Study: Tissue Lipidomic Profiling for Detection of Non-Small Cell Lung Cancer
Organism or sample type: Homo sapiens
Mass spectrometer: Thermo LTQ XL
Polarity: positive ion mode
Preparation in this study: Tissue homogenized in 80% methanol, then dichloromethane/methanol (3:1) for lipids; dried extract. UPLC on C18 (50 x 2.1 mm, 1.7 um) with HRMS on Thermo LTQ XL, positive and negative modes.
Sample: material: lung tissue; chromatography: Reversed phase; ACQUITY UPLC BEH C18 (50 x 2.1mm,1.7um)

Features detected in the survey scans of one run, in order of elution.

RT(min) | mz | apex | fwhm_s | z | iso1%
11.11 | 758.6011 | 7.5e5 | 23 | - | -
11.11 | 183.6396 | 5.7e5 | 59 | - | -
11.13 | 812.5430 | 2.4e6 | 28 | 1 | 51
11.13 | 904.5894 | 1.2e6 | 40 | - | -
11.13 | 700.5264 | 1.2e6 | 41 | - | -
11.13 | 828.6647 | 1.0e6 | 28 | - | -
11.13 | 632.5707 | 8.4e5 | 7 | - | -
11.13 | 321.3153 | 5.9e5 | 8 | - | -
11.15 | 767.5771 | 5.7e6 | 71 | - | -
11.15 | 580.5380 | 1.0e6 | 30 | - | -
11.15 | 665.4586 | 9.4e5 | 12 | - | -
11.15 | 891.6672 | 8.9e5 | 7 | - | -
11.15 | 638.5632 | 5.7e5 | 12 | - | -
11.17 | 737.5781 | 4.8e6 | 117 | - | -
11.17 | 687.5744 | 4.3e6 | 22 | - | -
11.17 | 704.5788 | 2.0e6 | 9 | - | -
11.17 | 821.6724 | 1.3e6 | 19 | - | -
11.17 | 820.6194 | 9.1e5 | 20 | - | -
11.17 | 369.4280 | 7.4e5 | 11 | - | -
11.19 | 756.6334 | 4.8e6 | 26 | 1 | 59
11.19 | 538.5190 | 3.0e6 | 49 | - | -
11.19 | 778.6171 | 1.2e6 | 22 | - | -
11.19 | 149.0232 | 1.1e6 | 11 | - | -
11.19 | 269.2109 | 4.5e5 | 9 | - | -
11.21 | 745.6217 | 9.5e5 | 27 | - | -
11.21 | 631.5641 | 8.8e5 | 37 | - | -
11.23 | 739.6266 | 9.3e5 | 30 | - | -
11.23 | 746.0134 | 9.3e5 | 11 | - | -
11.25 | 568.5660 | 7.0e6 | 28 | 1 | 45
11.25 | 361.2735 | 1.1e6 | 32 | - | -
11.25 | 747.6294 | 9.4e5 | 19 | - | -
11.25 | 337.2734 | 7.1e5 | 11 | - | -
11.27 | 841.6491 | 6.0e6 | 73 | - | -
11.27 | 186.8904 | 7.4e5 | 27 | - | -
11.29 | 866.5859 | 8.8e5 | 57 | - | -
11.31 | 738.6239 | 2.5e6 | 21 | - | -
11.31 | 186.6394 | 1.5e6 | 29 | - | -
11.31 | 834.5994 | 1.3e6 | 63 | - | -
11.31 | 783.6368 | 1.1e6 | 28 | - | -
11.31 | 570.5727 | 8.4e5 | 15 | - | -
11.31 | 791.6591 | 6.2e5 | 13 | - | -
11.33 | 782.6475 | 1.6e6 | 39 | - | -
11.34 | 863.6991 | 1.5e6 | 4 | 1 | 41
11.34 | 645.5438 | 1.1e6 | 13 | - | -
11.34 | 747.1318 | 9.7e5 | 15 | - | -
11.34 | 561.5241 | 6.8e5 | 27 | - | -
11.37 | 808.6655 | 4.2e6 | 23 | - | -
11.37 | 827.6601 | 3.2e6 | 15 | - | -
11.37 | 900.6826 | 2.4e6 | 22 | 1 | 65
11.37 | 733.6185 | 2.2e6 | 48 | - | -
11.37 | 854.6644 | 8.9e5 | 13 | - | -
11.37 | 256.2632 | 8.2e5 | 6 | - | -
11.37 | 462.2973 | 6.1e5 | 8 | - | -
11.38 | 539.5226 | 1.2e6 | 57 | - | -
11.38 | 484.2816 | 1.0e6 | 16 | - | -
11.38 | 790.6559 | 1.0e6 | 20 | - | -
11.40 | 688.5861 | 2.8e6 | 29 | 1 | 57
11.40 | 742.5730 | 2.0e6 | 56 | - | -
11.40 | 1152.7964 | 1.4e6 | 30 | 1 | 66
11.40 | 624.5555 | 8.5e5 | 16 | - | -
11.40 | 655.5652 | 7.9e5 | 13 | - | -
11.40 | 780.6274 | 7.5e5 | 6 | - | -
11.40 | 279.1590 | 6.3e5 | 18 | - | -
11.42 | 848.6512 | 4.2e6 | 33 | - | -
11.42 | 659.5961 | 1.9e6 | 25 | - | -
11.42 | 865.5791 | 6.7e5 | 7 | - | -
11.42 | 867.5907 | 5.8e5 | 12 | - | -
11.42 | 740.5214 | 5.5e5 | 11 | - | -
11.44 | 103.1121 | 4.3e6 | 21 | - | -
11.44 | 809.6692 | 2.1e6 | 19 | - | -
11.44 | 849.6187 | 8.7e5 | 27 | - | -
11.44 | 136.0215 | 7.0e5 | 9 | - | -
11.44 | 775.5420 | 6.6e5 | 11 | - | -
11.46 | 732.6104 | 3.6e6 | 71 | - | -
11.46 | 757.5902 | 2.2e6 | 28 | - | -
11.46 | 270.3152 | 9.9e5 | 46 | - | -
11.46 | 873.7037 | 8.5e5 | 20 | - | -
11.46 | 736.6084 | 7.7e5 | 12 | - | -
11.46 | 843.5916 | 6.7e5 | 10 | - | -
11.46 | 902.6898 | 5.3e5 | 12 | - | -
11.48 | 118.0864 | 1.1e6 | 20 | - | -
11.48 | 738.5812 | 1.1e6 | 93 | - | -
11.48 | 608.5679 | 8.4e5 | 16 | - | -
11.48 | 612.5430 | 6.9e5 | 19 | - | -
11.50 | 848.6138 | 1.7e6 | 25 | - | -
11.50 | 830.6043 | 8.9e5 | 14 | - | -
11.50 | 746.0140 | 7.7e5 | 15 | - | -
11.52 | 849.6549 | 2.3e6 | 36 | - | -
11.52 | 847.6141 | 1.6e6 | 30 | - | -
11.52 | 743.5764 | 1.3e6 | 63 | - | -
11.52 | 789.5433 | 1.2e6 | 16 | - | -
11.52 | 647.6166 | 7.0e5 | 14 | - | -
11.52 | 747.1357 | 6.4e5 | 14 | - | -
11.54 | 734.5976 | 1.3e6 | 17 | - | -
11.54 | 635.5435 | 5.3e5 | 7 | - | -
11.54 | 540.5342 | 5.2e5 | 14 | - | -
11.56 | 103.1121 | 4.4e6 | 46 | - | -
11.56 | 883.6085 | 5.9e5 | 19 | - | -
11.56 | 337.2735 | 3.9e5 | 8 | - | -
11.58 | 203.4180 | 5.8e5 | 10 | - | -
